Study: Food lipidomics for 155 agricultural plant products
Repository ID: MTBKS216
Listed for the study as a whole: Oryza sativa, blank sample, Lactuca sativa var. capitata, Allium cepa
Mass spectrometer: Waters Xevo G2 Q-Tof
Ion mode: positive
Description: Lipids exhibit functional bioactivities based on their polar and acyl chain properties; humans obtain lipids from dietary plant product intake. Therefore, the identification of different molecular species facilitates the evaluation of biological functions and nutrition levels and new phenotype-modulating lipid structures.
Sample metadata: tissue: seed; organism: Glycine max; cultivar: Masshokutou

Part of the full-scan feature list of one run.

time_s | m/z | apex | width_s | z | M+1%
63 | 293.2088 | 8.8e2 | 1 | - | -
63 | 187.0970 | 8.1e2 | 2 | - | -
63 | 392.2860 | 7.5e2 | 1 | - | -
63 | 195.0988 | 6.7e2 | 6 | - | -
64 | 255.1609 | 1.3e3 | 3 | - | -
64 | 311.2951 | 1.0e3 | 2 | - | -
64 | 245.1381 | 8.7e2 | 5 | - | -
64 | 253.1372 | 6.6e2 | 6 | - | -
64 | 267.1635 | 8.3e2 | 4 | - | -
64 | 183.1397 | 7.0e2 | 4 | - | -
64 | 255.1247 | 6.5e2 | 1 | - | -
64 | 302.1919 | 6.4e2 | 1 | - | -
64 | 294.2001 | 6.8e2 | 3 | - | -
64 | 255.1978 | 5.7e2 | 1 | - | -
65 | 146.9807 | 1.3e3 | 5 | - | -
65 | 171.1511 | 9.7e2 | 3 | - | -
65 | 209.1147 | 1.3e3 | 3 | - | -
65 | 241.2167 | 8.2e2 | 3 | - | -
65 | 272.1484 | 7.7e2 | 3 | - | -
65 | 246.1691 | 7.4e2 | 2 | - | -
65 | 297.2395 | 6.3e2 | 2 | - | -
65 | 271.1941 | 6.0e2 | 2 | - | -
65 | 119.0909 | 9.5e2 | 4 | - | -
65 | 129.1054 | 7.4e2 | 2 | - | -
65 | 135.0990 | 5.8e2 | 1 | - | -
65 | 288.1798 | 1.1e3 | 3 | - | -
65 | 274.1617 | 7.2e2 | 1 | - | -
65 | 293.1786 | 6.4e2 | 2 | - | -
66 | 171.1022 | 1.3e3 | 16 | - | -
66 | 229.1468 | 1.2e3 | 2 | - | -
66 | 215.1295 | 5.8e2 | 5 | - | -
66 | 167.1072 | 1.1e3 | 4 | - | -
66 | 253.1419 | 1.0e3 | 2 | - | -
66 | 195.1211 | 7.7e2 | 2 | - | -
66 | 237.1849 | 6.3e2 | 2 | - | -
66 | 179.1068 | 6.3e2 | 3 | - | -
66 | 234.1369 | 6.0e2 | 4 | - | -
66 | 195.0995 | 7.5e2 | 3 | - | -
66 | 290.1610 | 5.9e2 | 4 | - | -
67 | 271.1567 | 8.7e2 | 2 | - | -
67 | 281.1719 | 5.8e2 | 2 | - | -
67 | 149.9315 | 1.9e3 | 65 | - | -
67 | 260.1496 | 1.5e3 | 14 | - | -
67 | 225.1136 | 1.1e3 | 5 | - | -
67 | 195.1384 | 1.1e3 | 1 | - | -
67 | 341.1849 | 9.1e2 | 1 | - | -
67 | 269.1358 | 8.6e2 | 10 | - | -
67 | 213.1477 | 1.5e3 | 2 | - | -
67 | 251.1871 | 1.0e3 | 3 | - | -
67 | 225.1473 | 7.2e2 | 10 | - | -
67 | 229.1111 | 6.9e2 | 4 | - | -
67 | 139.0731 | 6.9e2 | 4 | - | -
67 | 228.1322 | 6.3e2 | 3 | - | -
68 | 262.1630 | 5.7e2 | 4 | - | -
68 | 225.1113 | 1.2e3 | 5 | - | -
68 | 281.1490 | 1.1e3 | 2 | - | -
68 | 167.1039 | 1.1e3 | 2 | - | -
68 | 269.1753 | 9.4e2 | 3 | - | -
68 | 257.2102 | 8.2e2 | 5 | - | -
68 | 187.0954 | 6.7e2 | 3 | - | -
68 | 229.1042 | 5.7e2 | 2 | - | -
68 | 207.1610 | 1.0e3 | 2 | - | -
68 | 185.0811 | 6.8e2 | 4 | - | -
68 | 255.1905 | 6.6e2 | 3 | - | -
68 | 251.1844 | 1.0e3 | 4 | - | -
68 | 288.1767 | 9.0e2 | 2 | - | -
68 | 101.0605 | 7.3e2 | 3 | - | -
68 | 229.1808 | 6.7e2 | 1 | - | -
68 | 129.1010 | 5.9e2 | 4 | - | -
69 | 167.1068 | 7.5e2 | 2 | - | -
69 | 239.2004 | 6.2e2 | 6 | - | -
69 | 195.1266 | 9.9e2 | 3 | - | -
69 | 280.1647 | 6.8e2 | 3 | - | -
69 | 181.1200 | 6.2e2 | 3 | - | -
69 | 269.2455 | 1.2e3 | 10 | 1 | 20
69 | 209.1186 | 1.0e3 | 8 | - | -
69 | 181.1232 | 7.6e2 | 11 | - | -
69 | 271.1889 | 6.9e2 | 3 | - | -
70 | 171.1487 | 1.2e3 | 6 | - | -
70 | 185.0846 | 6.7e2 | 3 | - | -
70 | 261.1498 | 6.1e2 | 1 | - | -
70 | 281.2510 | 5.9e2 | 4 | - | -
70 | 139.0768 | 8.0e2 | 3 | - | -
70 | 257.1390 | 7.9e2 | 1 | - | -
70 | 241.1441 | 7.7e2 | 5 | - | -
70 | 169.1237 | 7.4e2 | 6 | - | -
70 | 257.2097 | 7.0e2 | 7 | - | -
70 | 167.1100 | 8.5e2 | 2 | - | -
70 | 179.1070 | 8.0e2 | 3 | - | -
70 | 332.2006 | 8.5e2 | 2 | - | -
70 | 129.1044 | 7.9e2 | 4 | - | -
70 | 193.1208 | 7.8e2 | 2 | - | -
70 | 194.1188 | 7.0e2 | 2 | - | -
70 | 213.1836 | 6.9e2 | 2 | - | -
70 | 271.1951 | 5.8e2 | 2 | - | -
70 | 277.1791 | 5.8e2 | 1 | - | -
71 | 170.1288 | 1.5e3 | 23 | - | -
71 | 157.0868 | 1.3e3 | 16 | - | -
71 | 267.1526 | 1.1e3 | 4 | - | -
71 | 274.1686 | 9.1e2 | 1 | - | -
71 | 197.1181 | 8.7e2 | 1 | - | -
71 | 227.1993 | 7.9e2 | 6 | - | -
71 | 153.0891 | 7.8e2 | 5 | - | -
71 | 255.1209 | 7.8e2 | 2 | - | -
71 | 283.1552 | 7.7e2 | 2 | - | -
71 | 304.1798 | 5.9e2 | 6 | - | -
71 | 201.1128 | 9.6e2 | 9 | - | -
71 | 251.1658 | 6.9e2 | 3 | - | -
71 | 309.1708 | 6.6e2 | 3 | - | -
71 | 153.0925 | 1.5e3 | 5 | - | -
71 | 277.2149 | 8.7e2 | 2 | - | -
71 | 288.1763 | 7.4e2 | 3 | - | -
71 | 243.1273 | 7.1e2 | 1 | - | -
72 | 223.1335 | 1.1e3 | 3 | - | -
72 | 253.1444 | 9.4e2 | 1 | - | -
72 | 269.1398 | 8.0e2 | 2 | - | -
72 | 139.0405 | 6.8e2 | 1 | - | -
72 | 211.1008 | 8.6e2 | 4 | - | -
72 | 286.1688 | 7.0e2 | 1 | - | -
72 | 211.0905 | 8.0e2 | 3 | - | -
72 | 280.1639 | 5.8e2 | 2 | - | -
72 | 190.9586 | 1.3e3 | 40 | - | -
72 | 391.2824 | 9.9e2 | 11 | - | -
72 | 255.2313 | 7.5e2 | 2 | - | -
72 | 127.0772 | 7.3e2 | 4 | - | -
72 | 187.0954 | 6.7e2 | 3 | - | -
73 | 199.1669 | 8.0e2 | 2 | - | -
73 | 237.1481 | 7.0e2 | 4 | - | -
73 | 117.0887 | 6.6e2 | 2 | - | -
73 | 260.1461 | 1.0e3 | 2 | - | -
73 | 129.1001 | 8.1e2 | 6 | - | -
73 | 193.1231 | 7.9e2 | 5 | - | -
73 | 169.1196 | 7.1e2 | 3 | - | -
73 | 225.1481 | 6.8e2 | 5 | - | -
73 | 199.0987 | 6.7e2 | 4 | - | -
73 | 276.1453 | 7.1e2 | 1 | - | -
74 | 188.9586 | 1.4e3 | 22 | - | -
74 | 225.1149 | 1.1e3 | 3 | - | -
74 | 318.1906 | 8.0e2 | 5 | - | -
74 | 309.2800 | 7.8e2 | 1 | - | -
74 | 253.1463 | 1.0e3 | 2 | - | -
74 | 195.1374 | 9.4e2 | 11 | - | -
74 | 277.2165 | 2.0e3 | 6 | - | -
74 | 271.1559 | 8.4e2 | 3 | - | -
74 | 262.1651 | 7.0e2 | 4 | - | -
75 | 255.1582 | 1.6e3 | 10 | - | -
75 | 195.1011 | 1.0e3 | 2 | - | -
75 | 173.0817 | 7.3e2 | 5 | - | -
75 | 346.2160 | 7.6e2 | 1 | - | -
75 | 113.0601 | 6.8e2 | 7 | - | -
75 | 269.1736 | 8.0e2 | 7 | - | -
75 | 318.1941 | 7.8e2 | 2 | - | -
75 | 119.0919 | 5.7e2 | 4 | - | -
76 | 213.1119 | 1.1e3 | 9 | - | -
76 | 115.0761 | 1.0e3 | 4 | - | -
76 | 185.0801 | 9.7e2 | 5 | - | -
76 | 229.1070 | 7.4e2 | 6 | - | -
76 | 155.9714 | 6.4e2 | 1 | - | -
76 | 215.1256 | 6.3e2 | 1 | - | -
76 | 253.2155 | 6.0e2 | 3 | - | -
76 | 209.1176 | 1.0e3 | 3 | - | -
76 | 269.1388 | 8.7e2 | 2 | - | -
76 | 302.1959 | 8.7e2 | 2 | - | -
76 | 223.1374 | 6.1e2 | 3 | - | -
76 | 197.1161 | 1.1e3 | 3 | - | -
76 | 262.1701 | 9.5e2 | 2 | - | -
76 | 225.1031 | 1.1e3 | 3 | - | -
76 | 246.1709 | 1.0e3 | 2 | - | -
76 | 241.1429 | 9.7e2 | 7 | - | -
76 | 255.1938 | 8.1e2 | 3 | - | -
76 | 256.1610 | 6.0e2 | 3 | - | -
77 | 146.9809 | 1.5e3 | 11 | - | -
77 | 129.1035 | 8.4e2 | 3 | - | -
77 | 209.1543 | 5.8e2 | 2 | - | -
77 | 129.0913 | 5.8e2 | 2 | - | -
77 | 272.1483 | 5.7e2 | 4 | - | -
77 | 229.1460 | 1.3e3 | 2 | - | -
77 | 245.1375 | 8.5e2 | 5 | - | -
77 | 121.1009 | 7.6e2 | 3 | - | -
77 | 293.2100 | 7.0e2 | 5 | - | -
77 | 253.1810 | 6.5e2 | 6 | - | -
77 | 215.1638 | 6.3e2 | 2 | - | -
77 | 195.1337 | 1.0e3 | 4 | - | -
77 | 243.1210 | 8.8e2 | 3 | - | -
77 | 181.1208 | 8.6e2 | 2 | - | -
78 | 182.1903 | 8.2e2 | 6 | - | -
78 | 107.0708 | 6.6e2 | 4 | - | -
78 | 206.0899 | 6.5e2 | 4 | - | -
78 | 260.1892 | 6.5e2 | 6 | - | -
78 | 316.2826 | 1.7e3 | 5 | - | -
78 | 197.1535 | 8.4e2 | 13 | - | -
78 | 304.1788 | 7.6e2 | 7 | - | -
78 | 274.1671 | 7.5e2 | 5 | - | -
78 | 255.1972 | 6.3e2 | 2 | - | -
78 | 317.2814 | 5.9e2 | 2 | - | -
78 | 213.1145 | 1.2e3 | 6 | - | -
78 | 269.1367 | 9.3e2 | 3 | - | -
78 | 223.1311 | 6.7e2 | 4 | - | -
78 | 225.1519 | 6.3e2 | 5 | - | -
78 | 181.0908 | 6.0e2 | 3 | - | -
79 | 259.1902 | 2.1e3 | 4 | - | -
79 | 293.1683 | 7.4e2 | 3 | - | -
80 | 139.0498 | 1.5e3 | 3 | - | -
80 | 255.1621 | 1.1e3 | 4 | - | -
80 | 269.1781 | 6.9e2 | 4 | - | -
80 | 211.0996 | 1.1e3 | 3 | - | -
80 | 171.1481 | 1.1e3 | 11 | - | -
80 | 239.1161 | 9.2e2 | 3 | - | -
80 | 271.1484 | 8.3e2 | 6 | - | -
80 | 199.1719 | 7.3e2 | 7 | - | -
81 | 255.2319 | 5.7e2 | 3 | - | -
81 | 127.1116 | 1.2e3 | 4 | - | -
81 | 146.9837 | 1.0e3 | 5 | - | -
81 | 179.1071 | 8.4e2 | 7 | - | -
81 | 288.1811 | 8.1e2 | 4 | - | -
82 | 123.0854 | 1.2e3 | 3 | - | -
82 | 185.1178 | 1.1e3 | 6 | - | -
82 | 241.1465 | 8.1e2 | 7 | - | -
82 | 111.0802 | 8.1e2 | 5 | - | -
82 | 269.2478 | 1.7e3 | 10 | - | -
82 | 197.1565 | 8.8e2 | 6 | - | -
82 | 274.1637 | 8.5e2 | 2 | - | -
82 | 281.1686 | 7.0e2 | 3 | - | -
82 | 199.0916 | 6.3e2 | 2 | - | -
82 | 171.0684 | 6.0e2 | 1 | - | -
82 | 199.0977 | 8.4e2 | 7 | - | -
82 | 290.1545 | 7.4e2 | 2 | - | -
82 | 165.0914 | 7.1e2 | 9 | - | -
82 | 239.1987 | 5.8e2 | 3 | - | -
82 | 213.1469 | 1.1e3 | 7 | - | -
82 | 211.0916 | 7.2e2 | 1 | - | -
82 | 276.1492 | 7.1e2 | 2 | - | -
82 | 288.2141 | 6.4e2 | 1 | - | -
82 | 255.1920 | 5.9e2 | 3 | - | -
83 | 213.1125 | 1.4e3 | 10 | - | -
83 | 119.0894 | 1.0e3 | 2 | - | -
83 | 206.0935 | 6.0e2 | 3 | - | -
83 | 229.1447 | 1.5e3 | 9 | - | -
83 | 253.1434 | 1.2e3 | 17 | - | -
83 | 195.1325 | 9.2e2 | 2 | - | -
83 | 271.1546 | 8.5e2 | 1 | - | -
83 | 255.1250 | 6.2e2 | 4 | - | -
83 | 211.1334 | 2.2e3 | 27 | 1 | 12
83 | 243.1558 | 1.3e3 | 2 | - | -
83 | 288.1767 | 8.3e2 | 2 | - | -
83 | 520.3272 | 6.5e2 | 4 | - | -
83 | 215.1261 | 6.1e2 | 7 | - | -
83 | 255.1577 | 1.2e3 | 3 | - | -
83 | 213.1509 | 8.9e2 | 3 | - | -
83 | 127.0748 | 7.0e2 | 2 | - | -
83 | 265.2173 | 6.1e2 | 2 | - | -
83 | 257.1373 | 6.1e2 | 2 | - | -
84 | 183.1021 | 2.3e3 | 31 | - | -
84 | 311.2971 | 1.0e3 | 8 | - | -
84 | 269.1387 | 7.9e2 | 3 | - | -
84 | 304.1719 | 5.8e2 | 3 | - | -
84 | 237.1480 | 8.1e2 | 4 | - | -
84 | 171.1530 | 7.5e2 | 5 | - | -
84 | 177.1286 | 5.8e2 | 2 | - | -
84 | 255.1542 | 1.1e3 | 4 | - | -
84 | 201.1141 | 1.1e3 | 4 | - | -
84 | 139.0759 | 9.8e2 | 5 | - | -
84 | 113.0614 | 8.2e2 | 2 | - | -
84 | 129.1037 | 7.5e2 | 4 | - | -
84 | 185.0803 | 6.3e2 | 5 | - | -
85 | 146.9793 | 1.3e3 | 4 | - | -
85 | 225.1128 | 1.2e3 | 3 | - | -
85 | 245.1362 | 9.2e2 | 3 | - | -
85 | 212.1388 | 5.7e2 | 2 | - | -
85 | 288.1821 | 1.1e3 | 5 | - | -
85 | 251.1862 | 8.4e2 | 4 | - | -
85 | 195.1220 | 5.9e2 | 2 | - | -
85 | 257.2059 | 5.7e2 | 2 | - | -
85 | 223.1326 | 1.1e3 | 1 | - | -
85 | 255.1960 | 6.9e2 | 5 | - | -
85 | 185.1191 | 8.7e2 | 3 | - | -
86 | 157.0864 | 1.6e3 | 2 | - | -
86 | 197.1197 | 1.1e3 | 4 | - | -
86 | 211.0955 | 8.9e2 | 5 | - | -
86 | 297.2405 | 7.0e2 | 3 | - | -
86 | 199.1664 | 6.4e2 | 2 | - | -
86 | 228.1972 | 2.1e3 | 5 | - | -
86 | 227.2002 | 7.3e2 | 3 | - | -
86 | 218.1404 | 6.0e2 | 9 | - | -
86 | 476.2731 | 1.4e3 | 3 | - | -
86 | 285.1744 | 1.2e3 | 1 | - | -
86 | 257.2114 | 7.0e2 | 2 | 1 | 22
87 | 141.0899 | 9.7e2 | 1 | - | -
87 | 185.1150 | 8.7e2 | 2 | - | -
87 | 391.2875 | 6.3e2 | 2 | - | -
87 | 253.1782 | 6.0e2 | 3 | - | -
87 | 302.1968 | 8.0e2 | 2 | - | -
87 | 239.1315 | 7.9e2 | 2 | - | -
87 | 241.1458 | 6.6e2 | 3 | - | -
87 | 151.0954 | 8.5e2 | 2 | - | -
87 | 213.1484 | 8.5e2 | 2 | - | -
87 | 223.1267 | 7.8e2 | 1 | - | -
87 | 251.1685 | 6.7e2 | 2 | - | -
87 | 251.1313 | 6.0e2 | 4 | - | -
88 | 283.1500 | 1.1e3 | 2 | - | -
88 | 262.1654 | 1.1e3 | 7 | 1 | 21
88 | 319.2168 | 8.4e2 | 2 | - | -
88 | 318.1914 | 6.4e2 | 12 | - | -
88 | 157.0868 | 1.1e3 | 4 | - | -
88 | 227.2036 | 9.6e2 | 5 | - | -
88 | 207.1584 | 8.5e2 | 2 | - | -
88 | 245.1409 | 8.0e2 | 3 | - | -
88 | 215.1245 | 7.4e2 | 3 | - | -
88 | 296.2314 | 5.9e2 | 3 | - | -
88 | 183.1369 | 5.8e2 | 2 | - | -
88 | 179.1120 | 5.7e2 | 3 | - | -
88 | 271.1500 | 1.0e3 | 2 | - | -
88 | 129.1021 | 9.2e2 | 3 | - | -
88 | 227.0932 | 6.3e2 | 2 | - | -
88 | 255.1262 | 6.3e2 | 1 | - | -
88 | 302.1559 | 5.8e2 | 3 | - | -
88 | 277.2175 | 2.0e3 | 4 | - | -
88 | 195.1323 | 1.5e3 | 1 | - | -
88 | 269.1739 | 7.8e2 | 5 | - | -
88 | 391.2839 | 7.6e2 | 3 | - | -
88 | 271.1894 | 6.5e2 | 10 | - | -
89 | 269.2487 | 2.0e3 | 19 | - | -
89 | 280.2362 | 9.4e2 | 3 | - | -
89 | 201.1143 | 8.9e2 | 2 | - | -
89 | 239.1261 | 8.2e2 | 3 | - | -
89 | 223.1348 | 7.3e2 | 4 | - | -
89 | 109.1016 | 5.8e2 | 4 | - | -
89 | 305.2518 | 5.8e2 | 2 | - | -
89 | 146.9817 | 8.8e2 | 19 | - | -
89 | 234.1355 | 6.4e2 | 3 | - | -
89 | 150.0262 | 5.7e2 | 4 | - | -
89 | 319.2240 | 1.3e3 | 2 | - | -
89 | 267.1541 | 8.3e2 | 1 | - | -
89 | 211.0984 | 7.6e2 | 4 | - | -
89 | 269.1349 | 7.6e2 | 1 | - | -
89 | 193.1562 | 6.3e2 | 1 | - | -
89 | 181.1228 | 5.9e2 | 13 | - | -
90 | 211.1348 | 1.9e3 | 4 | - | -
90 | 201.1109 | 1.4e3 | 6 | - | -
90 | 255.1216 | 1.1e3 | 5 | - | -
90 | 318.3001 | 9.8e2 | 4 | - | -
90 | 171.1512 | 8.6e2 | 3 | - | -
90 | 267.1259 | 6.4e2 | 2 | - | -
90 | 195.1430 | 6.3e2 | 2 | - | -
90 | 276.1422 | 6.1e2 | 4 | - | -
90 | 197.1565 | 8.1e2 | 3 | - | -
90 | 228.1989 | 1.7e3 | 4 | - | -
90 | 246.1685 | 8.5e2 | 2 | - | -
90 | 247.2262 | 6.2e2 | 2 | - | -
90 | 257.1412 | 6.9e2 | 4 | - | -
90 | 243.1259 | 6.3e2 | 7 | - | -
90 | 167.1128 | 5.7e2 | 3 | - | -
91 | 139.0770 | 1.0e3 | 4 | - | -
91 | 262.1668 | 7.7e2 | 3 | - | -
91 | 317.2094 | 5.9e2 | 8 | - | -
91 | 237.1587 | 5.8e2 | 2 | - | -
91 | 211.1334 | 2.2e3 | 21 | - | -
91 | 225.1136 | 1.0e3 | 2 | - | -
91 | 244.1521 | 9.5e2 | 2 | - | -
91 | 255.1629 | 1.0e3 | 2 | - | -
91 | 269.1442 | 6.2e2 | 3 | - | -
92 | 318.1961 | 8.6e2 | 3 | - | -
92 | 316.1745 | 8.4e2 | 2 | - | -
92 | 179.1070 | 6.8e2 | 17 | - | -
92 | 267.1428 | 9.7e2 | 5 | - | -
92 | 269.1368 | 8.3e2 | 2 | - | -
92 | 139.0436 | 7.1e2 | 2 | - | -
92 | 241.1419 | 1.2e3 | 2 | - | -
92 | 218.1404 | 9.4e2 | 3 | - | -
92 | 209.1165 | 9.3e2 | 2 | - | -
92 | 267.1618 | 8.0e2 | 2 | - | -
92 | 302.1975 | 6.7e2 | 2 | - | -
92 | 257.1378 | 6.5e2 | 6 | - | -
92 | 267.1218 | 6.1e2 | 2 | - | -
92 | 285.1683 | 6.0e2 | 2 | - | -
92 | 147.9318 | 2.2e3 | 97 | - | -
92 | 153.0906 | 8.6e2 | 3 | - | -
92 | 187.1001 | 8.2e2 | 2 | - | -
92 | 169.1227 | 7.9e2 | 23 | - | -
92 | 134.1176 | 6.3e2 | 2 | - | -
93 | 228.1949 | 1.7e3 | 3 | - | -
93 | 185.1182 | 1.1e3 | 7 | - | -
93 | 246.1727 | 8.6e2 | 2 | - | -
93 | 255.1581 | 1.1e3 | 15 | - | -
93 | 139.0551 | 8.0e2 | 4 | - | -
93 | 141.0904 | 7.8e2 | 2 | - | -
93 | 151.1090 | 6.9e2 | 2 | - | -
93 | 225.1520 | 6.1e2 | 6 | - | -
93 | 295.1905 | 5.7e2 | 6 | - | -
93 | 253.1789 | 1.0e3 | 6 | - | -
93 | 223.1754 | 8.0e2 | 2 | - | -
93 | 101.0604 | 7.3e2 | 3 | - | -
93 | 253.2171 | 6.6e2 | 1 | - | -
93 | 269.1301 | 5.8e2 | 3 | - | -
93 | 170.1292 | 1.8e3 | 26 | - | -
93 | 199.1702 | 1.0e3 | 4 | - | -
93 | 391.2838 | 7.3e2 | 3 | - | -
93 | 241.2185 | 6.4e2 | 2 | - | -
93 | 173.0825 | 5.8e2 | 2 | - | -
94 | 197.1181 | 1.5e3 | 5 | - | -
